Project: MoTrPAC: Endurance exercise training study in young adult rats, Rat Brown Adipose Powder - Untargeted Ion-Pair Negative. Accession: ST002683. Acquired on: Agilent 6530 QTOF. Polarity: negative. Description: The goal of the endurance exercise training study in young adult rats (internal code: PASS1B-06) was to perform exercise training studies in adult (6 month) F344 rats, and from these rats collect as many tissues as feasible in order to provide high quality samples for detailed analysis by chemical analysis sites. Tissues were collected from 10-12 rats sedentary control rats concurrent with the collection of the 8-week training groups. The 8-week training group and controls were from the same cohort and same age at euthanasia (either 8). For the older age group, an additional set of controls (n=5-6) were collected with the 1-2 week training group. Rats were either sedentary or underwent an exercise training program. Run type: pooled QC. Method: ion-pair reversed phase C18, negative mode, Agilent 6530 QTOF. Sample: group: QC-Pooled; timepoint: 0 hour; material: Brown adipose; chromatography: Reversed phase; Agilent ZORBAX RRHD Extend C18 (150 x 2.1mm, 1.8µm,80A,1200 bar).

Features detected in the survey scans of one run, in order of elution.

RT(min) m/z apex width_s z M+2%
15.24 713.354 2.6e3 3 - -
15.24 398.328 2.6e3 6 - -
15.24 777.293 2.1e3 4 - -
15.26 481.330 7.9e3 4 - -
15.26 924.372 6.3e3 4 1 -
15.26 585.303 4.7e3 5 - -
15.26 469.284 3.9e3 4 - -
15.26 838.270 3.5e3 4 - -
15.26 506.293 3.3e3 7 1 -
15.26 540.348 2.6e3 5 - -
15.26 684.410 2.2e3 4 - -
15.27 622.234 7.1e3 4 1 -
15.27 1019.651 6.6e3 5 1 -
15.27 707.211 4.2e3 5 - -
15.27 792.190 3.2e3 4 - -
15.27 1041.635 3.0e3 6 1 -
15.27 973.624 2.7e3 3 - -
15.27 983.213 2.6e3 6 1 -
15.27 513.311 2.4e3 4 - -
15.27 1126.613 2.2e3 6 - -
15.29 362.195 9.1e3 5 - -
15.29 1032.589 8.4e3 5 - -
15.29 359.220 7.1e3 5 - -
15.29 534.282 4.3e3 5 - -
15.29 1117.565 3.9e3 5 - -
15.29 820.517 3.8e3 9 1 -
15.29 515.277 2.1e3 5 - -
15.31 540.333 5.9e3 5 - -
15.31 644.309 5.2e3 10 - -
15.31 528.474 4.2e3 11 - -
15.31 1134.656 3.9e3 5 1 -
15.31 382.296 3.8e3 5 - -
15.31 721.328 2.9e3 7 1 -
15.31 724.301 2.9e3 7 1 -
15.31 718.353 2.6e3 6 - -
15.32 143.991 5.4e3 7 - -
15.32 455.410 5.3e3 4 - -
15.32 807.508 3.4e3 7 1 -
15.32 530.302 2.4e3 9 - -
15.32 804.537 2.4e3 4 - -
